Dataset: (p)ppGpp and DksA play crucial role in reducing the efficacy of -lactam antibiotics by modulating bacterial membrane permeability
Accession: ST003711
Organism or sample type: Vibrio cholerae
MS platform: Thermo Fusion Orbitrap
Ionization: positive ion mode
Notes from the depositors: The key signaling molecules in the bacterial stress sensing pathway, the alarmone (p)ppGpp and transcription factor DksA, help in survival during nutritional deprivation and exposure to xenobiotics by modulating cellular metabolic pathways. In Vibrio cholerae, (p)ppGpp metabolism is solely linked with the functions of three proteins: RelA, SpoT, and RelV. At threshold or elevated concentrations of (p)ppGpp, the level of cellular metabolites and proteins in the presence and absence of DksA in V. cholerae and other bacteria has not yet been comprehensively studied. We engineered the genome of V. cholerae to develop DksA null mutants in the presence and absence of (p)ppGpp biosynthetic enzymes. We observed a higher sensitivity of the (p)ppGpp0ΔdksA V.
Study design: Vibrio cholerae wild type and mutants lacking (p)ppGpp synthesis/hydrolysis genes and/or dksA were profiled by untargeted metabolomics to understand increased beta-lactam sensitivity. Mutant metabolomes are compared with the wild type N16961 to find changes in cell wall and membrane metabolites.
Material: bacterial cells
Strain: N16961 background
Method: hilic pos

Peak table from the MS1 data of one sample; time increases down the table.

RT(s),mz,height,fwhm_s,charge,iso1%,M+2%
533,323.2987,6.3e3,211,-,-,-
533,454.6050,5.8e3,67,-,-,-
533,98.0602,5.8e3,73,-,-,-
535,137.0459,1.1e4,257,-,-,-
535,420.6730,7.9e3,179,-,-,-
535,334.3034,7.6e3,362,-,-,-
537,362.7145,1.1e4,236,-,-,-
539,382.6988,1.5e4,336,-,-,-
539,315.2531,6.9e3,183,-,-,-
540,221.1537,5.8e3,51,-,-,-
540,611.1848,5.7e3,48,-,-,-
542,372.7462,1.1e4,334,-,-,-
542,276.2534,1.0e4,184,-,-,-
542,101.0711,6.0e3,103,-,-,-
542,188.1281,5.9e3,119,-,-,-
544,263.2493,9.4e3,57,-,-,-
544,392.6518,7.0e3,57,-,-,-
544,300.8117,5.7e3,138,-,-,-
546,520.6294,7.0e3,286,-,-,-
546,141.1135,5.9e3,67,-,-,-
548,195.1227,9.5e3,20,-,-,-
548,408.7411,7.3e3,284,-,-,-
549,283.2129,1.1e4,12,-,-,-
549,484.2542,6.7e3,165,-,-,-
549,274.2459,6.3e3,201,-,-,-
549,306.2640,5.8e3,44,-,-,-
551,297.2285,2.0e4,12,-,-,-
551,150.0267,6.3e3,64,-,-,-
551,418.6757,5.8e3,117,-,-,-
553,388.3422,6.8e3,295,-,-,-
555,174.1125,6.4e3,55,-,-,-
556,366.7307,9.3e3,286,-,-,-
556,102.1278,5.9e3,59,-,-,-
562,195.1228,1.2e4,28,-,-,-
562,360.7170,1.0e4,233,-,-,-
562,289.2374,8.6e3,238,-,-,-
562,111.0805,5.7e3,34,-,-,-
564,209.1536,6.3e3,21,-,-,-
564,482.6556,6.1e3,71,-,-,-
569,286.7845,1.8e4,293,-,-,-
569,473.2647,1.0e4,32,-,-,-
569,416.2150,8.2e3,135,-,-,-
569,200.1839,6.7e3,62,-,-,-
572,436.6471,7.4e3,296,-,-,-
572,145.1336,7.1e3,25,-,-,-
572,388.7201,6.5e3,53,-,-,-
572,143.1067,6.0e3,18,-,-,-
574,484.6528,9.0e3,110,-,-,-
574,73.0649,6.1e3,140,-,-,-
576,288.7819,1.0e4,275,-,-,-
578,263.2494,8.0e3,41,-,-,-
578,390.7178,5.9e3,23,-,-,-
579,374.6860,7.8e3,371,-,-,-
579,144.1020,5.8e3,83,-,-,-
585,424.6968,9.1e3,643,-,-,-
585,588.6511,5.8e3,20,-,-,-
588,145.0972,6.4e3,99,-,-,-
588,269.2475,5.7e3,23,-,-,-
590,195.1228,1.3e4,28,-,-,-
590,608.6354,5.8e3,32,-,-,-
594,398.6439,7.3e3,113,-,-,-
594,348.7849,5.7e3,126,-,-,-
595,284.2948,8.6e3,508,-,-,-
597,188.1758,9.2e3,87,-,-,-
597,289.1412,7.4e3,231,-,-,-
597,508.6792,6.6e3,112,-,-,-
599,408.7229,1.1e4,238,-,-,-
599,306.2639,5.8e3,55,-,-,-
603,438.6446,6.7e3,59,-,-,-
603,534.7026,5.8e3,14,-,-,-
606,112.0506,1.1e4,479,-,-,-
606,191.1278,5.8e3,14,-,-,-
608,186.1601,1.5e4,128,-,-,-
608,251.9811,8.4e3,247,-,-,-
611,248.1857,6.6e3,85,-,-,-
611,215.1642,6.3e3,137,-,-,-
611,96.0445,5.7e3,121,-,-,-
617,388.7201,7.1e3,405,-,-,-
617,227.2006,6.2e3,55,-,-,-
617,588.6511,5.7e3,62,-,-,-
618,218.8600,6.8e3,52,-,-,-
618,456.6315,6.5e3,21,-,-,-
618,179.1278,5.8e3,28,-,-,-
620,450.6160,6.0e3,46,-,-,-
622,309.2273,8.0e3,398,-,-,-
622,380.7070,7.5e3,357,-,-,-
622,378.6809,7.3e3,202,-,-,-
622,376.7880,7.0e3,339,-,-,-
622,180.8716,5.9e3,53,-,-,-
622,610.6331,5.9e3,27,-,-,-
624,268.8314,1.3e4,509,-,-,-
624,394.3469,7.5e3,319,-,-,-
624,392.6518,6.9e3,165,-,-,-
626,546.6532,8.9e3,128,-,-,-
627,482.6554,6.8e3,41,-,-,-
629,570.6796,7.4e3,273,-,-,-
629,562.6273,7.0e3,242,-,-,-
631,175.1329,1.4e4,215,-,-,-
631,195.1229,9.8e3,27,-,-,-
631,402.6680,9.5e3,133,-,-,-
633,364.7330,1.1e4,256,-,-,-
634,350.7642,1.3e4,243,-,-,-
634,290.2771,7.3e3,204,-,-,-
634,129.1387,6.0e3,156,-,-,-
636,141.0659,6.2e3,57,-,-,-
636,171.1016,6.2e3,80,-,-,-
640,184.1445,1.2e4,296,-,-,-
643,386.6939,9.8e3,316,-,-,-
645,158.1733,7.6e3,34,-,-,-
645,684.2029,5.9e3,80,-,-,-
651,157.1700,7.0e4,37,-,-,-
651,195.1228,1.1e4,21,-,-,-
651,137.1074,6.1e3,202,-,-,-
658,87.0442,6.4e3,172,-,-,-
658,324.7584,6.4e3,39,-,-,-
658,153.0911,6.2e3,55,-,-,-
658,584.6092,5.8e3,55,-,-,-
661,212.8422,7.1e3,25,-,-,-
661,174.1125,5.9e3,27,-,-,-
663,250.8079,2.2e4,770,-,-,-
663,314.7876,1.2e4,332,-,-,-
663,167.0485,6.5e3,39,-,-,-
665,195.1227,9.5e3,14,-,-,-
667,178.8734,5.4e4,795,-,-,-
667,213.1849,6.5e3,91,-,-,-
667,170.8593,6.0e3,18,-,-,-
667,188.1281,5.8e3,91,-,-,-
668,460.6264,7.0e3,201,-,-,-
668,390.7178,6.2e3,52,-,-,-
670,308.7720,9.5e3,476,-,-,-
672,544.6559,7.3e3,252,-,-,-
672,235.1904,6.7e3,206,-,-,-
674,142.0863,6.3e3,46,-,-,-
677,306.2639,7.6e3,71,-,-,-
679,195.1229,1.3e4,27,-,-,-
683,179.0638,5.9e3,96,-,-,-
683,234.8399,5.9e3,52,-,-,-
683,207.1744,5.8e3,126,-,-,-
683,316.7857,5.7e3,67,-,-,-
684,398.6440,7.2e3,89,-,-,-
686,276.2533,8.2e3,52,-,-,-
688,200.1838,6.0e3,41,-,-,-
690,232.8418,1.5e4,345,-,-,-
691,269.2476,6.1e3,58,-,-,-
691,191.1040,5.8e3,51,-,-,-
693,560.6299,6.4e3,7,-,-,-
693,168.1231,5.9e3,60,-,-,-
693,191.1278,5.8e3,34,-,-,-
697,141.0053,6.6e3,92,-,-,-
699,141.0659,5.7e3,32,-,-,-
702,320.8401,6.4e3,18,-,-,-
702,584.6093,5.8e3,76,-,-,-
704,145.1336,6.0e3,103,-,-,-
704,99.0554,5.9e3,80,-,-,-
707,312.7616,6.0e3,59,-,-,-
709,684.2030,6.1e3,87,-,-,-
711,472.5765,5.9e3,121,-,-,-
716,195.1228,9.8e3,18,-,-,-
716,284.8054,5.9e3,57,-,-,-
716,588.6512,5.8e3,55,-,-,-
718,113.0598,5.7e3,14,-,-,-
720,171.1016,6.3e3,43,-,-,-
722,96.9279,1.7e4,820,-,-,-
722,195.1226,1.2e4,11,-,-,-
722,450.7205,8.0e3,231,-,-,-
722,234.8399,5.9e3,23,-,-,-
723,146.1652,2.4e4,712,-,-,-
725,306.7743,1.6e4,391,-,-,-
725,242.2843,6.5e3,67,-,-,-
725,226.1591,5.8e3,46,-,-,-
727,138.9195,7.7e3,108,-,-,-
729,252.8627,6.9e3,359,-,-,-
729,268.1041,6.0e3,122,-,-,-
729,180.8716,5.8e3,62,-,-,-
730,203.2230,7.8e4,458,-,-,-
730,460.6264,7.1e3,67,-,-,-
730,95.0605,6.0e3,62,-,-,-
736,452.3219,8.7e3,337,-,-,-
738,175.1329,1.5e4,188,-,-,-
738,248.1857,5.9e3,124,-,-,-
739,125.1074,8.8e3,300,-,-,-
739,355.0115,6.4e3,291,-,-,-
739,287.7799,6.4e3,313,-,-,-
743,263.2494,9.4e3,162,-,-,-
743,484.5559,7.9e3,298,-,-,-
743,236.1574,5.9e3,11,-,-,-
743,390.7178,5.7e3,73,-,-,-
745,538.1626,6.1e3,14,-,-,-
746,262.9779,5.7e3,41,-,-,-
748,195.1229,1.3e4,55,-,-,-
750,289.2738,3.3e4,756,-,-,-
752,352.7618,8.5e3,298,-,-,-
752,392.6576,6.9e3,371,-,-,-
752,101.0711,6.1e3,80,-,-,-
757,276.8316,1.1e4,147,-,-,-
757,185.1173,6.0e3,92,-,-,-
759,473.2649,1.9e4,9,-,-,-
759,376.2596,1.1e4,14,-,-,-
759,416.2148,7.5e3,28,-,-,-
759,207.1591,6.6e3,23,-,-,-
